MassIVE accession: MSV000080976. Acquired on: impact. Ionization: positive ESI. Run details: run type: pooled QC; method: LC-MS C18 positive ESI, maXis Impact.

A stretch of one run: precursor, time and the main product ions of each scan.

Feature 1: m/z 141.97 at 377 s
# m/z (Th)	I
121.97	1.000
62.94	0.829
131.97	0.147
100.90	0.062
98.90	0.027
118.91	0.026

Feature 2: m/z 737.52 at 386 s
# m/z (Th)	I
737.50	1.000

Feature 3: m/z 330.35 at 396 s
# m/z (Th)	I
330.34	1.000
312.33	0.142
84.96	0.078
159.97	0.075
106.09	0.071
131.98	0.058
113.97	0.053
282.86	0.052
136.96	0.047
171.96	0.047

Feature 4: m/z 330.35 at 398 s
# m/z (Th)	I
330.34	1.000
312.33	0.142
282.85	0.067
226.90	0.062
88.08	0.060
131.98	0.060
97.97	0.052
136.96	0.052
268.30	0.047
106.09	0.046
238.86	0.046
77.01	0.044

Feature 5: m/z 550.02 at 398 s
# m/z (Th)	I
133.97	1.000
115.96	0.506
151.99	0.431
121.96	0.300
95.01	0.133
113.97	0.128
526.99	0.124
385.50	0.121
454.94	0.121
123.96	0.118
141.97	0.114
453.95	0.111
139.97	0.110
451.49	0.107
202.96	0.089

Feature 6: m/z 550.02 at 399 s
# m/z (Th)	I
133.97	1.000
115.96	0.419
151.99	0.202
121.96	0.189
113.97	0.163
453.95	0.121
131.98	0.087
184.96	0.084
134.97	0.083
139.97	0.081
123.96	0.079
141.97	0.079

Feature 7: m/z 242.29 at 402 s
# m/z (Th)	I
242.29	1.000
71.09	0.147
85.11	0.110
115.93	0.076
117.92	0.070
132.97	0.058
121.97	0.046

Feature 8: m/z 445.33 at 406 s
# m/z (Th)	I
445.32	1.000
338.34	0.260
445.41	0.116

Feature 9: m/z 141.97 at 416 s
# m/z (Th)	I
121.97	1.000
62.94	0.883
131.97	0.122
100.90	0.052
102.90	0.037
98.90	0.031
98.96	0.024
103.96	0.022

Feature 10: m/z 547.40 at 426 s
# m/z (Th)	I
547.38	1.000
133.97	0.132
115.97	0.087
151.99	0.039
547.30	0.027
433.95	0.022
501.12	0.014

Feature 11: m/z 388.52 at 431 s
# m/z (Th)	I
225.05	1.000
223.07	0.527
299.06	0.450
226.05	0.185
167.06	0.182
300.06	0.124
224.07	0.102
207.04	0.089
227.04	0.060
281.05	0.059
301.06	0.058
283.03	0.054
149.05	0.052
285.01	0.041
284.03	0.034
301.03	0.025
208.04	0.023

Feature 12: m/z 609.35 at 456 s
# m/z (Th)	I
609.34	1.000
607.33	0.205

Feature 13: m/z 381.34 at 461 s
# m/z (Th)	I
381.33	1.000
129.05	0.373
145.05	0.208
363.32	0.140
347.29	0.072
364.32	0.049
131.03	0.043
127.04	0.043
365.30	0.042
111.04	0.039

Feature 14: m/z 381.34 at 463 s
# m/z (Th)	I
381.33	1.000
129.05	0.273
145.05	0.243
363.32	0.143
365.30	0.064
111.04	0.051
130.05	0.044
113.02	0.042
127.04	0.040
131.03	0.039
364.32	0.030
347.29	0.026
366.30	0.016
361.29	0.013
146.05	0.013

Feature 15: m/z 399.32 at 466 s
# m/z (Th)	I
399.31	1.000
133.97	0.105
115.97	0.054
215.03	0.030

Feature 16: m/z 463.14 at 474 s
# m/z (Th)	I
299.07	1.000
223.07	0.883
225.05	0.792
300.06	0.343
301.06	0.178
285.01	0.153
224.07	0.141
226.05	0.140
281.05	0.122
355.07	0.120
167.06	0.104
227.04	0.089
207.03	0.073
283.03	0.071
297.09	0.069
286.02	0.063
356.08	0.049
149.05	0.044
73.05	0.043
359.03	0.032
357.07	0.029
168.06	0.025
209.03	0.021
264.88	0.021
282.06	0.021

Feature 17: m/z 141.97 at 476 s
# m/z (Th)	I
121.97	1.000
62.94	0.896
131.97	0.133
100.90	0.047
102.89	0.022

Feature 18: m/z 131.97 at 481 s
# m/z (Th)	I
62.94	1.000
64.93	0.373
121.97	0.284
123.97	0.254
90.91	0.217
107.95	0.149
72.94	0.103
92.91	0.088
63.93	0.072
109.94	0.070
127.96	0.060
108.92	0.058
125.96	0.055
80.94	0.047
117.95	0.047

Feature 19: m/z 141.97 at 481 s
# m/z (Th)	I
121.97	1.000
62.94	0.884
131.97	0.137
100.90	0.035
103.96	0.035
80.94	0.020

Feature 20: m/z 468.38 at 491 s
# m/z (Th)	I
468.37	1.000
212.95	0.048
235.97	0.048
468.29	0.046
466.35	0.044

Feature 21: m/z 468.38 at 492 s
# m/z (Th)	I
468.37	1.000
184.96	0.069
212.96	0.060
166.95	0.053

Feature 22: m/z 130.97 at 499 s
# m/z (Th)	I
62.94	1.000
121.97	0.291
64.93	0.172
90.91	0.146
108.92	0.073
107.95	0.072
98.95	0.057
86.10	0.040
109.94	0.040
125.96	0.037

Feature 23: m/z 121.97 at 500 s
# m/z (Th)	I
62.94	1.000
64.93	0.345
121.97	0.220
98.95	0.155
90.95	0.109
80.94	0.093
72.94	0.066
82.94	0.054

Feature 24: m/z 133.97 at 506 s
# m/z (Th)	I
62.94	1.000
64.93	0.696
123.97	0.283
121.97	0.237
86.10	0.146
90.91	0.124
92.91	0.095
69.08	0.055

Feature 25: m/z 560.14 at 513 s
# m/z (Th)	I
560.13	1.000
356.07	0.127
358.07	0.126
225.06	0.118
301.06	0.108
227.04	0.099
357.07	0.097
302.07	0.080
223.07	0.077
287.01	0.069
359.07	0.068
226.06	0.060
299.06	0.055
288.01	0.054
300.06	0.050
224.07	0.048

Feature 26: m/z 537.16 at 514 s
# m/z (Th)	I
355.07	1.000
299.07	0.628
285.01	0.625
223.07	0.574
225.05	0.439
356.08	0.300
300.07	0.213
224.07	0.181
357.07	0.178
73.05	0.160
371.10	0.140
286.01	0.133
303.02	0.112
91.06	0.081
267.00	0.076
329.18	0.073
167.06	0.070
226.05	0.070
297.10	0.068
347.19	0.067
287.01	0.066
301.07	0.060
373.08	0.051
359.28	0.048
227.04	0.047
359.03	0.044
358.07	0.043
374.09	0.036

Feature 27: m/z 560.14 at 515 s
# m/z (Th)	I
560.13	1.000
560.39	0.141
301.06	0.131
357.07	0.129
224.06	0.107
303.06	0.104
287.00	0.103
358.07	0.103

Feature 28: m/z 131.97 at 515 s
# m/z (Th)	I
62.94	1.000
64.93	0.463
123.97	0.272
121.97	0.270
90.91	0.163
86.10	0.086
108.92	0.056
131.97	0.046

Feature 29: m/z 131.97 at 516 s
# m/z (Th)	I
62.94	1.000
121.97	0.467
64.93	0.332
123.97	0.294
90.91	0.165
92.90	0.085
107.95	0.067
108.92	0.049
82.94	0.040
110.91	0.039

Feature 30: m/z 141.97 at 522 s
# m/z (Th)	I
121.97	1.000
62.94	0.910
131.97	0.140
103.96	0.029
98.96	0.020

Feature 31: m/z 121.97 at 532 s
# m/z (Th)	I
62.94	1.000
64.93	0.458
121.97	0.204
80.94	0.100
98.96	0.086
100.95	0.076
122.10	0.045

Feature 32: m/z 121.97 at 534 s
# m/z (Th)	I
62.94	1.000
64.93	0.338
121.97	0.252
80.94	0.140
98.95	0.072
100.95	0.048
83.07	0.038
82.94	0.038

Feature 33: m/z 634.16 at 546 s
# m/z (Th)	I
634.15	1.000
357.07	0.168
358.07	0.098
223.07	0.088
356.08	0.082
301.06	0.064
225.06	0.062
299.07	0.059
300.06	0.058
224.07	0.057
359.06	0.057
374.10	0.056
287.01	0.050
355.07	0.050
286.02	0.047
361.03	0.046
288.00	0.042
226.05	0.041
285.01	0.038
302.06	0.035
362.03	0.032
360.03	0.030
167.06	0.027
371.10	0.026
227.06	0.025
227.04	0.024
372.10	0.024
298.08	0.022

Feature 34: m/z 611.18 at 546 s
# m/z (Th)	I
355.07	1.000
285.01	0.426
356.07	0.378
299.07	0.344
223.07	0.336
371.11	0.301
359.03	0.287
357.07	0.194
225.05	0.129
167.06	0.124
609.34	0.115
224.06	0.111
286.01	0.111
360.03	0.092
372.11	0.090
429.09	0.088
303.03	0.082
373.09	0.077
361.03	0.065
73.05	0.059
300.06	0.057
267.00	0.050
341.03	0.050
358.08	0.046
91.06	0.045
374.08	0.042
149.05	0.041
287.01	0.041

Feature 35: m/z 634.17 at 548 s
# m/z (Th)	I
634.15	1.000
357.07	0.225
356.08	0.148
224.07	0.141
358.07	0.120
300.06	0.116
287.01	0.111
361.04	0.103
355.07	0.102
302.06	0.094
225.07	0.087
299.06	0.081
374.10	0.081
362.04	0.077
223.07	0.075
301.06	0.067

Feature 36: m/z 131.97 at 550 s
# m/z (Th)	I
62.94	1.000
64.93	0.369
121.97	0.333
123.97	0.248
131.96	0.063
105.05	0.038
80.95	0.034
86.10	0.031
116.98	0.030

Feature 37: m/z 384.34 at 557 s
# m/z (Th)	I
384.33	1.000
92.06	0.100
382.41	0.083
184.90	0.030

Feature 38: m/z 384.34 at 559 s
# m/z (Th)	I
384.33	1.000
92.06	0.138
382.41	0.055

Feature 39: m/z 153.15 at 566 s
# m/z (Th)	I
153.14	1.000
96.09	0.115
125.11	0.089
111.10	0.047
98.09	0.025

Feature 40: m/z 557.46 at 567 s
# m/z (Th)	I
557.44	1.000
557.37	0.034

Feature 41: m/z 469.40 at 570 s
# m/z (Th)	I
469.39	1.000
184.89	0.027

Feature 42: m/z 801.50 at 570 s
# m/z (Th)	I
801.47	1.000
181.13	0.113
199.14	0.079
801.36	0.050

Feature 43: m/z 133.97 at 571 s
# m/z (Th)	I
62.94	1.000
64.93	0.894
123.97	0.306
121.97	0.291
133.96	0.087
131.97	0.076
82.94	0.049

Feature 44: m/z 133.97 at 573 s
# m/z (Th)	I
62.94	1.000
64.93	0.867
121.97	0.380
123.97	0.324
98.95	0.061
133.96	0.056
122.97	0.044

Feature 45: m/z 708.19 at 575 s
# m/z (Th)	I
708.17	1.000
357.07	0.131
356.07	0.110
706.48	0.095
358.07	0.081
355.07	0.076
224.07	0.056
225.07	0.055
300.06	0.054
223.07	0.050
361.03	0.048
299.07	0.045
359.07	0.044
301.07	0.043
302.06	0.039
374.10	0.037
286.01	0.037
362.03	0.036
287.01	0.036
431.10	0.034
285.01	0.033
359.04	0.031
360.03	0.030
432.09	0.024
430.09	0.024
375.10	0.024
373.10	0.022
707.97	0.021

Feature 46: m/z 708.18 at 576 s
# m/z (Th)	I
708.17	1.000
706.49	0.282
356.07	0.189
299.07	0.172
355.07	0.155
358.07	0.144
357.07	0.124
300.07	0.121
223.07	0.111
431.08	0.100
301.06	0.082
360.03	0.078
224.07	0.071
705.46	0.067
225.06	0.064
362.03	0.063
708.00	0.061
372.10	0.058
706.68	0.058
359.03	0.051
361.03	0.046

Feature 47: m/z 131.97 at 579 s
# m/z (Th)	I
62.94	1.000
64.93	0.455
121.97	0.308
123.97	0.176
131.97	0.057

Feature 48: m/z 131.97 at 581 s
# m/z (Th)	I
62.94	1.000
64.93	0.464
121.97	0.305
123.97	0.179
131.97	0.054
98.95	0.036
122.97	0.032
100.95	0.022

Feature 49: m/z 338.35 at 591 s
# m/z (Th)	I
97.11	1.000
102.10	0.833
100.08	0.633
128.11	0.560
184.89	0.550
338.34	0.408

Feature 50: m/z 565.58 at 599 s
# m/z (Th)	I
310.31	1.000
282.28	0.861
299.31	0.371
327.34	0.332
283.28	0.242
311.32	0.228
563.38	0.197
281.30	0.173
309.33	0.151
565.57	0.140
312.32	0.070
300.31	0.059
328.34	0.057
184.89	0.055
562.38	0.041

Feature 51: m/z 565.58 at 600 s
# m/z (Th)	I
310.31	1.000
282.28	0.880
311.32	0.284
299.31	0.255
563.38	0.205
327.34	0.193
283.28	0.165
281.30	0.148
309.33	0.127
565.57	0.083
328.34	0.079
300.30	0.038
565.35	0.030
284.29	0.027
158.97	0.024
184.89	0.024
312.31	0.022
346.79	0.021
565.39	0.021
